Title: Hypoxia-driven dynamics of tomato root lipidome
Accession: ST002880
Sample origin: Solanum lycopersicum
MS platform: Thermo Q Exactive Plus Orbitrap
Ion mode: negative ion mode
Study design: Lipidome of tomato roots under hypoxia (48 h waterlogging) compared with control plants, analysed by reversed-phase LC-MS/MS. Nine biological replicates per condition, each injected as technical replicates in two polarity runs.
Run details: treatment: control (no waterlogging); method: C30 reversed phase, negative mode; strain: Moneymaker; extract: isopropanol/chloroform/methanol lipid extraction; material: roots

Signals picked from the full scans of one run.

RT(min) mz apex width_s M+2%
1.17 393.085 1.8e5 9 -
1.17 449.112 1.7e5 6 -
1.17 283.192 1.7e5 13 -
1.17 297.207 1.3e5 11 -
1.17 163.028 1.2e5 11 -
1.20 201.149 5.7e5 10 -
1.20 194.082 5.5e5 8 -
1.20 195.138 5.3e5 8 -
1.20 481.254 3.5e5 8 -
1.20 501.243 3.5e5 8 -
1.20 483.233 3.3e5 37 -
1.20 455.238 3.2e5 5 -
1.20 242.082 3.0e5 6 -
1.20 215.165 2.6e5 8 -
1.20 211.134 2.4e5 14 -
1.20 511.096 2.0e5 5 -
1.20 445.181 2.0e5 10 -
1.20 660.343 1.5e5 24 -
1.20 369.164 1.1e5 8 -
1.22 136.890 4.6e5 11 -
1.22 314.973 4.4e5 6 -
1.22 419.190 3.2e5 11 -
1.22 691.379 2.8e5 5 -
1.22 174.828 2.6e5 8 -
1.22 519.254 1.7e5 8 -
1.22 118.861 1.5e5 6 -
1.22 288.031 1.3e5 13 -
1.25 301.166 4.4e5 8 -
1.25 243.033 2.2e5 6 -
1.25 135.894 2.1e5 11 -
1.25 278.025 2.0e5 14 -
1.25 324.758 1.7e5 9 -
1.25 381.153 1.5e5 13 -
1.25 248.849 1.1e5 8 -
1.28 249.150 3.7e5 14 -
1.28 306.071 2.0e5 16 -
1.28 359.144 1.9e5 19 -
1.28 182.859 1.8e5 8 -
1.28 242.176 7.0e4 19 -
1.30 131.914 4.1e5 75 -
1.30 239.067 3.3e5 22 -
1.30 237.149 3.1e5 21 -
1.30 554.170 2.9e5 11 -
1.30 179.892 1.1e5 8 -
1.33 394.187 5.3e5 11 -
1.33 277.946 2.3e5 37 -
1.33 334.166 1.0e5 6 -
1.33 171.946 9.2e4 11 -
1.33 112.987 8.8e4 40 -
1.33 299.123 8.3e4 16 -
1.36 146.922 5.6e5 271 -
1.36 196.921 1.7e5 192 -
1.36 286.052 1.6e5 18 -
1.36 350.047 1.6e5 18 -
1.36 477.222 1.3e5 8 -
1.36 337.138 1.1e5 16 -
1.38 293.212 3.6e5 31 -
1.38 415.270 2.2e5 14 -
1.38 279.164 1.4e5 8 -
1.38 144.865 1.1e5 11 -
1.38 144.927 8.6e4 21 -
1.38 115.925 8.3e4 6 -
1.38 195.924 6.7e4 21 -
1.38 112.990 5.5e4 10 -
1.41 289.138 6.3e5 22 -
1.41 267.197 1.2e5 22 -
1.41 227.165 6.2e4 22 -
1.41 112.003 5.5e4 16 -
1.46 148.918 3.5e5 453 -
1.46 512.192 2.6e5 19 -
1.46 115.915 1.7e5 27 -
1.46 415.318 1.4e5 27 -
1.46 195.023 1.3e5 26 -
1.46 305.049 9.8e4 16 -
1.46 161.893 6.6e4 13 -
1.46 594.160 6.5e4 10 -
1.46 207.931 6.1e4 43 -
1.46 313.175 5.9e4 19 -
1.46 150.980 5.9e4 34 -
1.46 255.054 5.6e4 8 -
1.49 359.208 4.1e5 27 -
1.49 190.928 2.1e5 161 -
1.49 258.057 1.9e5 16 -
1.49 414.076 1.1e5 14 -
1.49 355.213 7.6e4 11 -
1.49 159.982 6.5e4 86 -
1.52 583.289 2.0e5 6 -
1.52 365.073 1.5e5 13 -
1.52 265.290 1.2e5 11 -
1.52 346.073 1.2e5 21 -
1.52 531.303 9.0e4 6 -
1.52 158.967 8.3e4 21 -
1.52 563.319 8.0e4 35 -
1.52 265.129 6.5e4 10 -
1.54 425.227 3.4e5 35 -
1.54 319.139 1.5e5 21 -
1.54 315.254 1.4e5 37 -
1.54 290.142 1.2e5 19 -
1.54 157.122 9.7e4 16 -
1.54 359.977 9.5e4 19 -
1.54 403.131 8.7e4 13 -
1.54 112.980 8.7e4 11 -
1.54 591.214 8.7e4 11 -
1.54 357.031 8.5e4 16 -
1.54 225.061 7.5e4 6 -
1.54 207.051 7.2e4 35 -
1.54 409.239 5.9e4 29 -
1.54 241.913 5.5e4 24 -
1.57 219.059 2.4e5 22 -
1.57 423.148 1.6e5 14 -
1.57 187.926 1.2e5 35 -
1.57 481.202 8.6e4 11 -
1.57 132.972 5.9e4 88 -
1.60 468.146 2.7e5 16 -
1.60 471.233 8.5e4 40 -
1.60 116.932 8.0e4 16 -
1.62 439.052 1.9e5 16 -
1.62 115.915 1.7e5 26 -
1.62 144.928 1.4e5 32 -
1.62 206.972 1.4e5 296 -
1.62 432.129 1.2e5 19 -
1.62 154.973 1.2e5 37 -
1.62 112.946 1.0e5 19 -
1.62 479.284 6.8e4 10 -
1.62 161.934 6.7e4 21 -
1.62 459.196 6.3e4 22 -
1.62 213.918 6.2e4 21 -
1.62 206.883 5.9e4 38 -
1.65 147.920 4.1e5 450 -
1.65 229.181 1.0e5 43 -
1.65 485.042 9.6e4 16 -
1.68 316.062 3.5e5 19 -
1.68 360.974 2.6e5 27 -
1.68 277.145 1.4e5 22 -
1.68 627.248 1.3e5 40 -
1.68 159.039 8.7e4 58 -
1.68 475.266 8.0e4 43 -
1.68 156.894 7.9e4 43 -
1.68 300.067 7.6e4 21 -
1.68 272.073 5.6e4 18 -
1.70 431.126 5.9e5 19 -
1.70 271.065 3.5e5 19 -
1.70 562.315 2.4e5 29 -
1.70 115.959 2.0e5 62 -
1.70 115.915 2.0e5 19 -
1.70 151.988 1.8e5 112 -
1.70 380.093 1.4e5 22 -
1.70 545.205 1.1e5 27 -
1.70 282.017 8.7e4 14 -
1.70 325.239 7.6e4 26 -
1.70 435.275 7.5e4 26 -
1.70 416.274 5.8e4 10 -
1.73 383.223 5.1e5 29 -
1.73 397.227 4.7e5 10 -
1.73 477.116 1.9e5 19 -
1.73 158.981 8.9e4 18 -
1.73 315.154 8.7e4 21 -
1.73 171.138 8.5e4 22 -
1.73 418.150 7.6e4 21 -
1.73 457.254 7.5e4 38 -
1.73 314.861 6.4e4 19 -
1.73 387.175 6.4e4 22 -
1.73 539.220 6.1e4 26 -
1.73 187.888 5.5e4 27 -
1.76 611.319 1.0e5 8 -
1.76 515.238 6.6e4 11 -
1.76 507.271 6.5e4 11 -
1.78 301.138 2.5e5 24 -
1.78 101.923 2.2e5 180 -
1.78 291.200 2.0e5 22 -
1.78 158.967 1.2e5 19 -
1.78 293.197 1.0e5 10 -
1.78 182.988 9.6e4 128 -
1.78 463.137 8.7e4 19 -
1.78 116.887 8.4e4 8 -
1.78 442.108 8.3e4 10 -
1.78 293.020 8.2e4 8 -
1.78 600.343 6.8e4 29 -
1.81 441.253 2.2e5 11 -
1.81 474.263 1.9e5 29 -
1.81 431.238 1.3e5 32 -
1.81 305.150 1.2e5 21 -
1.81 393.105 1.2e5 8 -
1.81 463.164 1.0e5 14 -
1.81 327.180 9.4e4 38 -
1.81 707.377 9.4e4 11 -
1.81 394.146 8.3e4 11 -
1.81 597.341 7.9e4 11 -
1.81 139.003 7.3e4 117 -
1.81 628.251 6.4e4 34 -
1.81 387.218 5.6e4 19 -
1.81 691.383 5.5e4 14 -
1.84 249.150 1.2e5 27 -
1.84 349.160 9.3e4 19 -
1.84 467.111 6.7e4 24 -
1.86 483.266 2.2e5 19 -
1.86 128.927 2.1e5 272 -
1.86 158.910 9.5e4 26 -
1.86 158.981 8.9e4 22 -
1.86 439.243 6.0e4 16 -
1.89 130.928 4.3e5 51 -
1.89 417.147 2.7e5 22 -
1.89 190.921 2.4e5 139 -
1.89 134.006 1.9e5 29 -
1.89 115.916 1.9e5 34 -
1.89 415.185 1.7e5 27 -
1.89 573.174 1.7e5 29 -
1.89 312.971 1.3e5 27 -
1.89 144.928 1.2e5 21 -
1.89 478.209 7.9e4 38 -
1.89 146.047 7.8e4 25 -
1.89 403.206 7.7e4 29 -
1.89 132.915 6.3e4 11 -
1.89 437.216 6.2e4 27 -
1.89 211.018 5.5e4 21 -
1.92 358.977 2.6e5 27 -
1.92 291.161 1.8e5 29 -
1.92 314.968 1.2e5 26 -
1.92 144.916 1.2e5 38 -
1.92 116.924 1.2e5 38 -
1.92 158.968 1.1e5 38 -
1.92 281.176 8.2e4 22 -
1.92 393.250 6.8e4 29 -
1.92 615.334 5.9e4 29 -
1.92 171.931 5.4e4 54 -
1.94 221.154 4.6e5 24 -
1.94 384.227 1.3e5 29 -
1.94 159.938 9.9e4 125 -
1.94 243.196 9.4e4 64 -
1.94 362.971 8.2e4 26 -
1.94 429.186 8.1e4 27 -
1.94 378.120 7.3e4 11 -
1.94 125.023 6.9e4 10 -
1.97 501.100 1.7e5 26 -
1.97 178.977 8.9e4 91 -
1.97 499.297 8.5e4 30 -
1.97 574.176 7.1e4 27 -
2.00 112.980 9.9e4 13 -
2.02 144.978 1.9e5 42 -
2.02 115.880 1.6e5 14 -
2.02 144.917 1.0e5 29 -
2.05 194.015 1.3e5 26 -
2.05 395.153 1.0e5 27 -
2.05 222.158 8.7e4 22 -
2.05 150.939 5.7e4 102 -
2.08 130.928 4.0e5 6 -
2.08 101.940 3.6e5 112 -
2.08 527.183 2.9e5 29 -
2.08 504.046 9.0e4 27 -
2.08 283.001 7.0e4 13 -
2.08 294.216 5.4e4 29 -
2.10 440.151 1.3e5 30 -
2.10 112.988 1.0e5 80 -
2.10 130.052 9.9e4 22 -
2.10 158.981 7.0e4 54 -
2.10 195.930 6.3e4 64 -
2.13 599.340 1.4e5 32 -
2.16 463.243 1.7e5 30 -
2.16 116.931 7.2e4 13 -
2.16 479.284 6.8e4 22 -
2.18 559.313 6.2e4 32 -
2.18 369.244 5.7e4 18 -
2.21 629.263 1.2e5 43 -
2.21 759.445 9.9e4 10 -
2.21 293.341 6.5e4 16 -
2.21 108.933 5.7e4 120 -
2.24 318.173 4.8e5 24 -
2.24 431.162 2.5e5 22 -
2.24 115.915 2.3e5 59 -
2.24 144.916 1.3e5 19 -
2.24 293.162 9.7e4 14 -
2.26 526.315 1.6e5 34 -
2.26 305.216 1.3e5 22 -
2.26 441.110 9.6e4 8 -
2.26 144.867 8.9e4 18 -
2.26 611.356 6.8e4 10 -
2.26 116.969 6.2e4 22 -
2.26 176.912 6.0e4 48 -
2.29 174.925 1.1e5 24 -
2.29 330.078 8.7e4 14 -
2.29 163.921 8.3e4 64 -
2.29 132.927 6.7e4 74 -
2.29 399.254 6.1e4 21 -
2.29 461.003 5.8e4 22 -
2.32 297.244 1.2e5 22 -
2.32 129.935 9.4e4 114 -
2.32 162.930 7.4e4 37 -
2.32 483.200 7.0e4 30 -
2.32 277.145 5.9e4 30 -
2.34 397.196 3.1e5 26 -
2.34 115.879 2.0e5 42 -
2.34 438.263 1.5e5 29 -
2.34 144.928 1.5e5 38 -
2.34 144.865 1.3e5 42 -
2.34 549.316 1.1e5 14 -
2.34 193.931 9.2e4 13 -
2.34 477.152 9.1e4 22 -
2.34 158.982 7.4e4 18 -
2.34 529.305 7.1e4 19 -
2.34 478.210 6.7e4 19 -
2.34 102.940 6.1e4 40 -
2.37 381.201 3.4e5 27 -
2.37 144.916 1.4e5 34 -
2.37 495.194 8.6e4 24 -
2.37 100.929 5.9e4 50 -
2.37 489.197 5.8e4 27 -
2.40 388.271 9.9e4 24 -
2.40 666.060 5.7e4 16 -
2.42 363.175 1.4e5 22 -
2.42 319.165 1.1e5 24 -
2.45 398.199 8.8e4 29 -
2.45 228.994 8.4e4 69 -
2.45 467.253 8.1e4 30 -
2.45 449.148 6.6e4 18 -
2.45 432.166 6.3e4 22 -
2.45 283.171 6.2e4 21 -
2.48 100.925 6.4e5 21 -
2.48 571.289 1.9e5 14 -
2.48 502.206 1.7e5 34 -
2.48 287.904 1.4e5 156 -
2.48 527.195 5.7e4 10 -
2.50 116.886 1.0e5 94 -
2.53 579.251 3.5e5 30 -
2.53 511.264 2.6e5 29 -
2.53 625.241 2.4e5 29 -
2.53 116.931 8.5e4 38 -
2.53 147.926 6.2e4 88 -
2.53 490.209 5.5e4 11 -
2.56 372.226 5.9e4 27 -
2.58 235.926 3.1e5 428 -
2.58 301.904 1.3e5 67 -
2.58 116.924 1.2e5 26 -
2.58 373.123 7.5e4 22 -
2.61 474.023 4.2e5 29 19
2.61 467.238 2.6e5 30 -
2.61 369.207 2.3e5 32 -
2.61 115.915 2.1e5 29 -
2.61 511.188 8.7e4 26 -
2.61 341.196 5.6e4 48 -
2.64 194.929 1.6e5 134 -
2.66 371.223 2.4e5 29 -
2.66 116.887 8.1e4 16 -
2.66 132.872 6.0e4 123 -
2.69 467.205 1.3e5 29 -
2.69 548.300 9.4e4 32 -
2.72 345.096 8.2e4 21 -
2.72 485.216 5.4e4 43 -
2.77 100.925 5.9e5 11 -
2.80 483.273 1.7e5 27 -
2.80 144.980 9.2e4 50 -
2.80 112.998 5.6e4 11 -
2.82 337.206 3.6e5 18 -
2.82 488.194 1.9e5 40 -
2.82 241.914 1.2e5 10 -
2.82 583.279 9.5e4 19 -
2.82 443.349 7.4e4 30 -
2.82 319.231 6.1e4 29 -
2.82 415.224 5.9e4 35 -
2.85 331.185 5.8e5 27 7
2.85 411.254 1.5e5 19 -
2.85 445.178 9.0e4 13 -
2.85 168.835 7.0e4 13 -
2.85 170.832 7.0e4 11 -
2.85 193.997 6.9e4 24 -
2.88 299.096 2.9e5 21 -
2.88 158.981 8.3e4 43 -
2.90 344.093 4.1e5 22 -
2.90 480.273 8.1e4 11 -
2.90 300.104 6.7e4 18 -
2.90 328.099 6.7e4 19 -
2.93 113.988 3.2e5 93 -
2.93 518.183 1.3e5 13 -
2.93 144.916 1.2e5 26 -
2.93 417.228 1.1e5 13 -
2.93 112.980 9.5e4 54 -
2.93 147.055 7.8e4 24 -
2.93 666.060 6.4e4 24 -
2.96 100.925 5.6e5 6 -
2.96 585.305 7.5e4 13 -
2.98 390.286 9.0e4 21 -
2.98 473.283 5.8e4 8 -
3.04 299.259 1.3e5 30 -
3.06 163.896 1.0e5 80 -
3.06 699.381 5.5e4 8 -
3.12 453.254 2.0e5 13 -
3.14 513.333 1.6e5 16 -
3.14 566.346 1.1e5 30 -
3.17 100.925 6.2e5 13 -
3.17 115.915 2.1e5 21 -
3.17 144.867 1.1e5 13 -
3.17 112.946 9.7e4 13 -
3.17 193.931 9.0e4 40 -
3.17 517.253 8.2e4 21 -
3.17 527.348 8.0e4 13 -
3.17 159.041 6.9e4 8 -
3.20 381.232 3.3e5 14 -
3.20 134.921 2.9e5 171 -
3.20 445.127 1.4e5 18 -
3.20 158.967 1.2e5 29 -
3.20 158.909 9.7e4 21 -
